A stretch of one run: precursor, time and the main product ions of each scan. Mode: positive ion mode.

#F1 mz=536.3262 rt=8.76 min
big peaks (above 50% of base peak): [536.3255]
mid-size peaks (15-50%): [309.2799]
small peaks (below 15%): [310.2853]

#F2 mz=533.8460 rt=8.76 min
big peaks (above 50% of base peak): [309.2780]
mid-size peaks (15-50%): [310.2820]
small peaks (below 15%): [133.0870 521.2502]

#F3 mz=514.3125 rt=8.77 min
big peaks (above 50% of base peak): [514.3129]
mid-size peaks (15-50%): [309.2797]
small peaks (below 15%): [89.0604 310.2829 511.3025]

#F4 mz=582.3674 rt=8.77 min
big peaks (above 50% of base peak): [582.3665]
mid-size peaks (15-50%): [309.2786]
small peaks (below 15%): [310.2834 580.3546]

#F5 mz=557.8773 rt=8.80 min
big peaks (above 50% of base peak): [309.2797]
mid-size peaks (15-50%): [310.2822]
small peaks (below 15%): [89.0595 133.0867]

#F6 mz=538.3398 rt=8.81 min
big peaks (above 50% of base peak): [538.3386]
mid-size peaks (15-50%): [309.2784]
small peaks (below 15%): [95.0853 135.1089 196.0906 310.2788 393.2148 535.3293 536.3271]

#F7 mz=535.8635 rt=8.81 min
big peaks (above 50% of base peak): [309.2789]
mid-size peaks (15-50%): [310.2812]
small peaks (below 15%): [133.0864]

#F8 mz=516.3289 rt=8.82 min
big peaks (above 50% of base peak): [516.3259]
mid-size peaks (15-50%): [309.2784]
small peaks (below 15%): [123.1173 310.2856 513.3187 513.8215]

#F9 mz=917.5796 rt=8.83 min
big peaks (above 50% of base peak): [917.5777]
small peaks (below 15%): [309.2793 310.2810]

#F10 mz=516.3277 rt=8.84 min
big peaks (above 50% of base peak): [516.3269]
mid-size peaks (15-50%): [309.2802]
small peaks (below 15%): [135.1220 310.2804 514.3143]

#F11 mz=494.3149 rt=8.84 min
big peaks (above 50% of base peak): [494.3137]
mid-size peaks (15-50%): [309.2819]
small peaks (below 15%): [310.2813]

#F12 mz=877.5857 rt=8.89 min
big peaks (above 50% of base peak): [877.5850]
small peaks (below 15%): [177.1153 309.2789 310.2816 311.2863 873.6439 874.5673 874.6426]

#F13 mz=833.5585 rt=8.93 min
big peaks (above 50% of base peak): [833.5610]
small peaks (below 15%): [133.0856 309.2789 310.2829 830.5409]

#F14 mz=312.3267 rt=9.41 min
big peaks (above 50% of base peak): [312.3270]
small peaks (below 15%): [88.0763]

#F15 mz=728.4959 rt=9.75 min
big peaks (above 50% of base peak): [728.4993]
small peaks (below 15%): [563.3769 621.4180]

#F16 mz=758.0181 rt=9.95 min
big peaks (above 50% of base peak): [758.0235]
mid-size peaks (15-50%): [184.0739 756.5081]
small peaks (below 15%): [157.1032 447.2936]

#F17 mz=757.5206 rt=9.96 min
big peaks (above 50% of base peak): [757.5212]
mid-size peaks (15-50%): [184.0728]
small peaks (below 15%): [342.7721 389.2530 755.4476]

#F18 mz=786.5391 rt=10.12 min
big peaks (above 50% of base peak): [184.0740 786.5374]
small peaks (below 15%): [117.0910 185.0780 190.9014 447.2892 505.3380 563.3881 679.4583 737.4944]

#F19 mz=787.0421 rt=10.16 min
big peaks (above 50% of base peak): [184.0741 787.0396]
mid-size peaks (15-50%): [785.5312]
small peaks (below 15%): [117.0915 284.8151 389.2544 621.4232 679.4636]

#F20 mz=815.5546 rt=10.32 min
big peaks (above 50% of base peak): [815.5579]
mid-size peaks (15-50%): [184.0730]
small peaks (below 15%): [117.0898 215.1451 284.8125 389.2558 447.2938 505.3374 563.3727 737.5013]

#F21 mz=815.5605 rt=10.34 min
big peaks (above 50% of base peak): [815.5582]
mid-size peaks (15-50%): [184.0738]
small peaks (below 15%): [185.0728 233.1726 284.8139 389.2596 447.3083 505.3386 563.3806 621.4171]

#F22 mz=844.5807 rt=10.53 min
big peaks (above 50% of base peak): [844.5812]
small peaks (below 15%): [117.0900 157.1265 175.1335 190.8995 233.1741 447.2893 621.4119 622.4155 795.5479]

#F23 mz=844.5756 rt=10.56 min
big peaks (above 50% of base peak): [844.5803]
small peaks (below 15%): [184.0728 186.1200 447.2942 505.3409 563.3724 679.4659 737.4896]

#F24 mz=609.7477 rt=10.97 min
big peaks (above 50% of base peak): [609.7476]
small peaks (below 15%): [563.3792]

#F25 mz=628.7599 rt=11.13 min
big peaks (above 50% of base peak): [628.7619 629.0948]
mid-size peaks (15-50%): [628.0869]
small peaks (below 15%): [628.4245 628.6199]

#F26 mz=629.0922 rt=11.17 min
big peaks (above 50% of base peak): [629.0923]
small peaks (below 15%): [284.8158 351.2299 389.2512 438.2929 447.3041 496.8320 621.4183]

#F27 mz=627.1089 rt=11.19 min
big peaks (above 50% of base peak): [624.0353]
small peaks (below 15%): [331.1999 389.2535 409.7717 542.0075 563.3752 621.4229 623.0358 625.0315 625.4097]

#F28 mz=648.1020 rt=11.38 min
big peaks (above 50% of base peak): [648.1064]
small peaks (below 15%): [365.1038 389.2444 467.3110 587.5534]

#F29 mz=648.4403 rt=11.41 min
big peaks (above 50% of base peak): [648.4409]
small peaks (below 15%): [135.0022 371.2386 389.2495 409.2710 447.2951 505.3279 563.3786 621.4214]

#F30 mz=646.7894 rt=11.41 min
big peaks (above 50% of base peak): [447.2922 467.8069 505.3315 563.3705]

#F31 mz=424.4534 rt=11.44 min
big peaks (above 50% of base peak): [424.4529]
mid-size peaks (15-50%): [200.2035]

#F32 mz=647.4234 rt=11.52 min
big peaks (above 50% of base peak): [647.4201]
small peaks (below 15%): [447.2862 632.4191]

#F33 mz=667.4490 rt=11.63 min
big peaks (above 50% of base peak): [667.4464]
small peaks (below 15%): [438.7977 447.2885 452.7813]

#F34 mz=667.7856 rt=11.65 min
big peaks (above 50% of base peak): [667.7852]
small peaks (below 15%): [389.2494 452.7918 467.3120 475.2827 496.3238 591.3698 651.7739]

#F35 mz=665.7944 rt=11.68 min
big peaks (above 50% of base peak): [371.2483 409.2681 533.3322 649.4196 651.7590]
mid-size peaks (15-50%): [175.1331 380.2449 467.8198 651.4326 662.4883]

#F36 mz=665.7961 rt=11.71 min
big peaks (above 50% of base peak): [226.9555 380.2444 389.2461 417.2516 423.2676 447.2958 475.2898 533.3235 651.4393 652.0942]

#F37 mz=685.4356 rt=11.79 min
big peaks (above 50% of base peak): [685.4360]

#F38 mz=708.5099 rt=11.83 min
big peaks (above 50% of base peak): [495.2657 551.3297 607.3908 663.4537]
mid-size peaks (15-50%): [496.2670 552.3331 608.3956 664.4570]
small peaks (below 15%): [439.2052 577.4456]

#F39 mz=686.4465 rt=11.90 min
big peaks (above 50% of base peak): [686.4473]
small peaks (below 15%): [117.0940 452.2797 481.8105 533.3361 563.4604 649.4115 670.7814 671.1178 671.4531]

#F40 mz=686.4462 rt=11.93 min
big peaks (above 50% of base peak): [686.4489]
small peaks (below 15%): [365.2196 423.2625 467.3078 481.3011 533.3355 563.3745 671.1173 671.4483 683.4568]

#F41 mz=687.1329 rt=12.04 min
big peaks (above 50% of base peak): [687.1379]
mid-size peaks (15-50%): [685.4354]
small peaks (below 15%): [438.2853 447.2981 467.3068 496.3249 525.3481 615.4973 616.5025 679.4649]

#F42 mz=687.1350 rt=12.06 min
big peaks (above 50% of base peak): [687.1358]
mid-size peaks (15-50%): [685.4365]
small peaks (below 15%): [186.1248 389.2501 467.3256 505.3346 525.3434]

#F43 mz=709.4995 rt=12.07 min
big peaks (above 50% of base peak): [641.5096]
mid-size peaks (15-50%): [642.5168 687.1365 705.8018 706.1295 706.4668]
small peaks (below 15%): [643.5215 686.8119 687.4770 707.4783]

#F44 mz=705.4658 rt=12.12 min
big peaks (above 50% of base peak): [705.4650]
small peaks (below 15%): [226.9527 475.2882 591.3760 641.5034 649.4135 690.1373 690.4685 690.7966 703.5406]

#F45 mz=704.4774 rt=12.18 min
big peaks (above 50% of base peak): [452.2797 533.3177 641.5131 690.1255]

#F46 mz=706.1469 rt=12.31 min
big peaks (above 50% of base peak): [706.1485]
small peaks (below 15%): [175.1334 226.9503 389.2485 467.3128 621.4134 690.1220 703.5521 704.5593]

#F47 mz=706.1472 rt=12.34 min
big peaks (above 50% of base peak): [706.1484]
small peaks (below 15%): [467.3120 467.8098 533.3551 703.5485 704.5490]

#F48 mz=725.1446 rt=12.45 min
big peaks (above 50% of base peak): [725.1495]
mid-size peaks (15-50%): [685.4339]
small peaks (below 15%): [568.3672 686.4419 706.4832 706.8214 710.1561]

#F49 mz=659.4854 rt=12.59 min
big peaks (above 50% of base peak): [591.4976]
mid-size peaks (15-50%): [592.5010]
small peaks (below 15%): [90.9775 593.5023 657.5037]

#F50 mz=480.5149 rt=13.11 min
big peaks (above 50% of base peak): [480.5146]
small peaks (below 15%): [203.0585 226.9550 228.2296 256.2682 365.1054]

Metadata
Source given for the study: food metagenome
Mass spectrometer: maXis
Preparation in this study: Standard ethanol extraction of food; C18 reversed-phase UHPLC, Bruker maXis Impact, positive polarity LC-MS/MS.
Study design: Untargeted metabolomics of a plate of diverse complex foods from the Global FoodOmics project, extracted with ethanol. The runs cover many different foods with no controlled comparison, plus solvent blanks and a standard mix.
Method: C18 RP-UHPLC, maXis Impact, positive LC-MS/MS
Extract: ethanol
Material: Corn_flakes_NFS
Study: GFOP - Food - Plate13 complex
